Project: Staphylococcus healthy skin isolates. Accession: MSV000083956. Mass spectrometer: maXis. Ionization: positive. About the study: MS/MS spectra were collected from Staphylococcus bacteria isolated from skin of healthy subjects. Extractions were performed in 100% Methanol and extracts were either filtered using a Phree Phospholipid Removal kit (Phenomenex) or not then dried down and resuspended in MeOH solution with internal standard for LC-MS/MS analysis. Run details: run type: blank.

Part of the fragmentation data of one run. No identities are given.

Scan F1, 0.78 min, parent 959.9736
959.970 100
957.998 21
957.937 9
957.877 7
957.631 5
921.959 5
868.860 5
825.980 5
789.979 6
664.484 9

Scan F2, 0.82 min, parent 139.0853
139.084 100
121.074 7
121.053 10
109.073 7
95.060 11
94.064 10
92.057 4

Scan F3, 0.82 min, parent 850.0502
809.014 11
808.009 100
807.910 16
694.001 8
675.981 14
563.967 11
543.963 9
299.923 9
245.936 9
227.924 12

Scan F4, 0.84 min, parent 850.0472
850.044 39
810.009 5
809.902 5
809.002 11
807.995 100
807.926 20
675.980 11
523.954 5
523.909 5
245.919 5

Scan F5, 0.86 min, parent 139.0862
139.083 100
121.074 52
109.078 18
103.079 8
98.982 5
96.067 8

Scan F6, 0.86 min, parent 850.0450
850.052 45
809.028 13
808.993 18
808.002 100
807.889 15
675.982 26
563.964 11
543.948 15
359.957 11
339.945 9

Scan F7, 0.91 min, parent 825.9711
825.968 100
694.973 15
630.180 17
543.979 15
352.941 16
339.958 16
263.905 13
248.915 14
238.954 15
229.904 15

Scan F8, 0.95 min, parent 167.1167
162.017 100
125.961 75
121.084 71
100.050 27

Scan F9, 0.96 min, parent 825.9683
825.978 100
643.967 17
561.920 31
432.916 20
355.909 24
337.891 21
336.891 17
276.926 17
245.894 33
201.036 16

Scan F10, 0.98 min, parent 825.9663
825.957 100
695.957 19
585.859 14
581.905 16
337.908 20
317.937 16
245.898 22
228.912 15
197.118 14
175.989 18

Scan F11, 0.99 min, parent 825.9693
825.973 100
695.901 9
693.940 10
655.945 9
420.953 12
336.894 10
260.939 12
254.923 11
245.894 12
235.071 11

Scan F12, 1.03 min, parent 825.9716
581.857 82
563.965 100
449.893 70
413.953 95
411.932 66
337.915 76
315.901 71
292.904 68
263.903 79
147.101 72

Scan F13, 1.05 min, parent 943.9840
943.990 100
815.669 11
769.922 13
766.157 11
523.956 11
486.738 16
429.253 12
247.886 16
234.109 15
219.062 17

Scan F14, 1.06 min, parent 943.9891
943.994 100
789.995 17
532.567 14
526.166 19
521.720 15
504.218 22
499.152 23
472.866 17
387.952 19
374.948 18

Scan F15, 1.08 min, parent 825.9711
825.961 100
765.967 14
561.910 14
469.910 16
431.976 14
429.025 14
262.835 15
245.888 21
229.876 31
175.981 13

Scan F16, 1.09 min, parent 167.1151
167.115 100
162.000 16
143.998 10
125.979 13
121.075 19
103.980 5
84.959 29
84.936 5

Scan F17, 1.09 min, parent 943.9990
944.004 100
791.007 13
759.963 10
690.946 18
677.968 14
663.611 13
594.984 13
582.924 10
566.208 11
219.103 16

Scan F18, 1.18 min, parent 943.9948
887.573 98
857.605 77
661.036 72
612.197 74
565.958 65
542.732 100
459.937 63
419.835 63
363.886 77
350.235 95

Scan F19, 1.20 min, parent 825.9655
825.963 100
695.948 14
581.926 20
431.972 11
358.849 14
321.932 10
314.956 11
263.901 19
250.984 11
243.948 8

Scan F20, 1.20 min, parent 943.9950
761.891 71
670.882 56
542.990 36
465.991 54
395.434 100
388.871 39
372.879 33
334.308 51
233.118 24
197.123 80

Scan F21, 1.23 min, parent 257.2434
257.247 100
236.003 15
218.012 18
198.133 20
197.127 55

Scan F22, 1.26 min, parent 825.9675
825.974 100
578.742 9
564.712 12
470.871 10
427.912 9
411.948 12
336.891 9
263.894 9
238.962 9
131.060 13

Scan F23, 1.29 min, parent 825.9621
693.948 100
675.978 62
559.203 51
470.869 53
467.913 53
416.944 71
409.908 59
377.902 58
265.914 72
129.049 77

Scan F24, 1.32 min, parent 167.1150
167.116 100
162.004 47
150.050 24
143.991 21
125.982 12
120.083 18
84.879 17

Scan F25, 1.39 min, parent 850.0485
850.046 29
810.047 5
809.000 12
808.003 100
807.918 16
675.984 12
675.937 6
563.940 9
339.935 5
245.933 7

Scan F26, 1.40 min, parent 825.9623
825.969 100
823.011 13
695.951 14
693.964 16
581.947 21
581.898 20
470.908 15
447.938 13
299.918 14
250.905 19

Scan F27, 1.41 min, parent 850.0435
850.045 46
809.992 9
809.013 22
808.002 100
807.880 9
675.980 17
655.970 13
583.986 10
563.971 14
245.934 7

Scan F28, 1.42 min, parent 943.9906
943.983 100
920.574 17
847.278 11
844.712 11
576.640 11
565.958 12
235.079 9
233.128 11
223.096 26
165.059 18

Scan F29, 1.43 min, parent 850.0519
850.047 49
809.017 11
808.941 6
807.999 100
695.984 5
655.963 6
583.974 7
451.957 6
359.934 6
319.933 6

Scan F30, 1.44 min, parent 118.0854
118.526 5
118.084 100
117.706 5
117.671 13
117.076 25

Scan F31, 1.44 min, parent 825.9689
825.975 100
693.935 17
657.955 17
357.907 15
338.818 13
268.881 18
266.874 21
236.942 19
229.904 16
177.999 20

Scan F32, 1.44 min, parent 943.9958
943.988 100
670.685 18
624.959 16
618.692 22
579.799 17
563.792 13
478.674 13
436.970 15
342.716 15
233.128 17

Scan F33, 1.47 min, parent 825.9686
825.966 100
822.008 24
693.892 12
619.035 13
615.058 13
499.030 12
356.890 15
330.958 12
263.897 13
219.095 13

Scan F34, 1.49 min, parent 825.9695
825.969 100
823.993 13
806.005 12
693.908 13
581.924 20
469.924 27
402.963 12
338.905 14
337.894 22
335.904 17

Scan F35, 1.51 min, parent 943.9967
943.997 100
940.971 9
786.672 10
750.199 9
682.864 10
612.671 9
582.779 17
578.044 9
425.150 12
267.103 18

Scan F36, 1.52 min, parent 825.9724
825.966 100
693.954 23
652.587 14
451.914 12
337.899 18
319.938 12
313.016 12
266.870 12
243.894 18
125.034 14

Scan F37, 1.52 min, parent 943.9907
943.987 100
663.030 14
566.964 14
494.655 14
468.186 14
461.837 14
424.486 13
333.843 19
325.077 18
237.128 22

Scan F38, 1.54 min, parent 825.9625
825.963 100
583.914 28
470.893 21
469.955 28
447.925 18
374.891 21
339.904 19
266.880 25
245.905 21
211.156 21

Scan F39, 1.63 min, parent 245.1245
245.127 100
243.203 11
197.155 11
195.015 9
187.019 11
154.161 8
91.050 11
89.023 12

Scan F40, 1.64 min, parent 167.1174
167.117 100
162.014 26
151.101 9
143.998 26
124.083 15
120.082 14
108.005 10
102.967 21

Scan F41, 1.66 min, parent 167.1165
167.115 100
162.010 11
149.056 10
144.946 9
144.004 23
125.986 33
125.090 12
125.063 12
120.085 17
102.969 15

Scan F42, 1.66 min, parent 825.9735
825.964 100
696.953 12
694.950 17
693.901 18
638.848 12
581.940 32
579.893 12
397.734 15
247.923 14
226.875 13

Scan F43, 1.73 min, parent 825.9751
825.968 100
714.332 15
695.946 16
693.893 12
583.925 13
559.912 16
339.935 12
264.905 14
251.081 13
245.903 16

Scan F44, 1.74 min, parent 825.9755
825.976 100
455.907 18
440.811 21
362.911 25
357.921 22
245.865 19
244.881 21
232.916 19
216.954 18
128.066 22

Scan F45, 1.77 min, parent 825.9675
825.961 100
693.932 10
545.961 10
469.916 14
320.942 12
277.892 10
268.876 10
263.909 11
252.917 12
245.881 14

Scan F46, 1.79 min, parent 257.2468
253.948 41
239.148 64
229.221 36
197.227 13
197.134 100
187.162 54
169.120 44
133.087 64

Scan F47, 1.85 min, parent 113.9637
114.090 100
113.964 76
113.945 18
113.063 30

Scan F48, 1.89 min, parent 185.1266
185.124 100
163.105 10
127.027 22
121.100 33
87.098 32

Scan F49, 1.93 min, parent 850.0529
850.054 36
809.013 16
808.000 100
807.913 19
675.990 9
583.985 6
459.973 5
320.914 6
314.894 5
228.921 5

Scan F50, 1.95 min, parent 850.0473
850.059 32
809.006 19
808.001 100
807.889 5
676.942 6
675.981 17
451.959 6
439.996 7
431.960 7
257.936 6

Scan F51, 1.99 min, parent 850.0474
850.054 55
809.031 16
808.976 16
808.000 100
675.981 19
655.981 6
543.958 7
384.902 6
319.919 7
299.927 9

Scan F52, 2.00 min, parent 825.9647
825.972 100
824.370 12
696.952 11
640.751 12
584.864 13
335.898 10
265.898 11
261.943 9
252.968 11
165.943 11

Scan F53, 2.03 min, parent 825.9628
825.968 100
693.962 19
581.938 17
451.906 16
429.905 16
293.849 15
278.819 16
245.901 15
241.943 16
224.930 15

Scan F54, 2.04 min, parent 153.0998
153.100 100
135.099 25
123.092 10
123.077 7
110.085 11
99.003 11

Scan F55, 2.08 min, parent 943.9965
944.009 100
901.964 13
721.924 14
562.726 12
528.974 15
522.007 14
435.872 25
268.117 17
227.950 17
150.052 14

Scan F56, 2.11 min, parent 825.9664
825.958 100
731.816 19
693.940 21
693.901 23
577.986 16
500.962 21
348.423 21
268.116 23
264.981 17
227.925 17

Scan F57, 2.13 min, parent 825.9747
825.968 100
581.924 29
578.777 22
330.885 25
288.032 31
265.902 25
254.923 22
248.946 24
246.988 23
241.927 22

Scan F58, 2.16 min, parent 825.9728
823.006 72
781.448 74
694.166 77
693.955 65
582.923 99
560.440 85
520.957 75
446.841 100
421.758 72
321.920 66

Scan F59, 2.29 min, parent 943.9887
943.996 100
903.031 18
689.991 15
667.001 17
558.314 15
473.100 15
466.875 28
424.480 25
239.123 24
233.116 21

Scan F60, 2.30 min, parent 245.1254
245.125 100
229.141 11
209.175 4
203.001 15
133.101 15
121.083 17

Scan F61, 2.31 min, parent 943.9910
943.999 100
789.909 16
733.171 14
673.935 19
584.815 15
566.926 19
550.760 16
332.929 24
321.147 14
219.105 15

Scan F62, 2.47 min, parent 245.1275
227.140 55
208.101 100
120.083 89
100.074 61

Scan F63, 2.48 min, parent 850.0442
850.054 56
809.008 17
807.996 100
807.890 18
675.986 10
675.962 11
655.985 9
451.953 9
431.952 10
299.932 11

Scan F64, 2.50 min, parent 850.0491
850.050 41
808.980 12
808.882 5
808.001 100
807.893 13
676.989 6
545.960 6
431.935 8
299.926 7
212.913 5

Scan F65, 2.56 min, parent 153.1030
153.105 100
135.087 20
123.094 19
122.079 19
109.069 5
108.058 11

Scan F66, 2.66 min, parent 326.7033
305.103 19
285.297 23
277.162 15
267.251 34
266.199 18
245.115 21
244.129 100
227.095 15
169.136 27
123.111 19

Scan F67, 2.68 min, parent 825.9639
822.041 83
579.093 45
449.914 56
384.285 52
316.936 43
297.934 53
264.892 54
245.886 100
228.907 48
223.086 46

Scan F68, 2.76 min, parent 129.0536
129.051 38
101.059 100

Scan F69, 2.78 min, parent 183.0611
183.063 100
165.104 24
159.973 44
141.957 14
113.957 15
97.970 14

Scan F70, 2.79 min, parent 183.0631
183.061 100
178.976 38
165.095 30
164.111 49
160.979 47
159.968 87
141.951 68
113.970 47
108.959 42
99.928 32

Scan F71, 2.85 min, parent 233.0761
233.075 100
216.133 5
215.158 18
183.102 23

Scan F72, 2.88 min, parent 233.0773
233.075 100
216.091 22
191.122 17
181.009 19
100.040 10

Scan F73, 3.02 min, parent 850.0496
850.046 34
809.024 19
808.000 100
807.904 12
675.980 12
543.955 10
451.941 9
451.891 7
431.948 8
247.938 7

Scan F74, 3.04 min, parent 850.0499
850.044 31
810.017 6
809.013 17
808.001 100
807.897 8
675.966 9
583.980 6
563.965 12
297.929 5
276.965 6

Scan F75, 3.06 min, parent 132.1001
132.100 100
86.094 52

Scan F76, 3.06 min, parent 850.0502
850.052 32
809.980 8
809.001 18
808.007 100
807.883 11
675.967 24
655.971 9
563.965 14
357.946 7
245.936 8

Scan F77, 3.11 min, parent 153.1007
153.099 100
142.084 4
137.064 13
136.091 14
135.088 18

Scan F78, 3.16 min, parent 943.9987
943.996 100
924.492 13
791.059 14
749.137 16
732.097 12
571.201 14
566.730 11
516.871 14
219.104 13
185.085 13

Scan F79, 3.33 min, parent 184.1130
184.112 100
179.963 23
179.095 25
161.094 28
159.964 40
156.130 35
143.090 24
140.144 23
124.073 25
90.946 23

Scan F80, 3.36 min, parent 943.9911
943.990 100
745.060 16
739.489 17
731.214 18
719.066 17
527.816 16
520.161 18
496.231 23
482.893 24
250.850 20

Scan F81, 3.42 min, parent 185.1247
181.012 24
166.121 40
163.143 11
163.114 100
156.120 29
131.045 42
125.976 27
93.034 52

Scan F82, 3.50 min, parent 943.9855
943.998 100
940.974 17
748.111 16
616.821 16
562.939 17
467.777 20
464.938 18
442.146 16
350.743 16
249.088 15

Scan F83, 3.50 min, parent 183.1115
183.113 100
177.958 17
166.131 25
165.111 15
160.974 28
159.968 47
158.982 23
156.139 28
141.955 38
123.076 16

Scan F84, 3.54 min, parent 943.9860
943.986 100
714.149 21
694.649 13
628.981 20
625.043 22
583.832 13
455.254 20
431.082 26
340.736 14
309.944 19

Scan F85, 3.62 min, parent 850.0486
850.045 46
809.981 7
809.003 19
808.945 14
807.999 100
807.850 7
675.988 8
675.961 9
583.973 13
227.926 13

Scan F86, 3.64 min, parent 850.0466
850.044 29
808.974 11
808.000 100
807.895 9
675.983 13
564.990 7
543.978 14
321.910 7
319.949 9
299.917 8

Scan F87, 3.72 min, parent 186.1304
181.101 22
167.145 39
163.114 100
157.132 28
130.965 33
127.093 93
102.093 37

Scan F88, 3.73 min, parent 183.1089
183.112 100
177.973 23
177.949 20
163.086 19
160.963 16
159.968 77
159.948 26
141.950 25
131.973 27
97.969 17

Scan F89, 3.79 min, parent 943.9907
580.656 93
553.986 76
552.540 78
456.912 100
429.251 92
378.868 73
344.734 73
279.161 86
208.108 80
186.053 88

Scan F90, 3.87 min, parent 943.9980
943.987 100
813.695 15
724.077 17
699.242 17
572.870 23
525.799 15
321.050 18
243.013 12
219.107 17
190.113 20

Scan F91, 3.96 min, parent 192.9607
192.962 100
190.908 15
176.950 7
174.952 46
173.952 12

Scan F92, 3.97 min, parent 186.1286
186.131 66
181.123 54
180.016 25
170.032 10
163.114 100
157.124 17
145.102 28
99.042 13
98.988 17
86.099 11

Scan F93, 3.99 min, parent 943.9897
943.994 100
749.039 12
659.994 11
552.905 10
470.228 13
451.960 11
381.907 12
370.192 9
369.164 15
363.014 9

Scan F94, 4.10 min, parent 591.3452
533.112 9
378.988 7
337.204 8
280.200 7
279.187 35
278.189 100
278.156 33
247.004 7
233.136 23
178.077 6

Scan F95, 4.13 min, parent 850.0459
809.005 21
807.992 100
807.911 11
675.992 10
543.970 12
523.823 10
299.922 16
245.938 10
232.912 11
177.983 9

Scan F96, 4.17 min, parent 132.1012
132.102 100
86.096 88

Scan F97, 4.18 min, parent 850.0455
850.048 29
808.986 13
808.007 100
676.008 8
675.964 25
592.028 8
563.954 11
403.960 9
259.942 10
249.900 8

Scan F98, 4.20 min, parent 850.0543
850.053 37
809.002 34
808.001 100
807.902 14
675.994 12
583.958 9
543.956 7
543.910 7
431.923 12
319.932 12

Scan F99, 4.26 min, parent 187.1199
187.116 100
163.110 21
142.085 20
128.950 16
98.083 5

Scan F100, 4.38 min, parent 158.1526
158.153 100
114.098 11
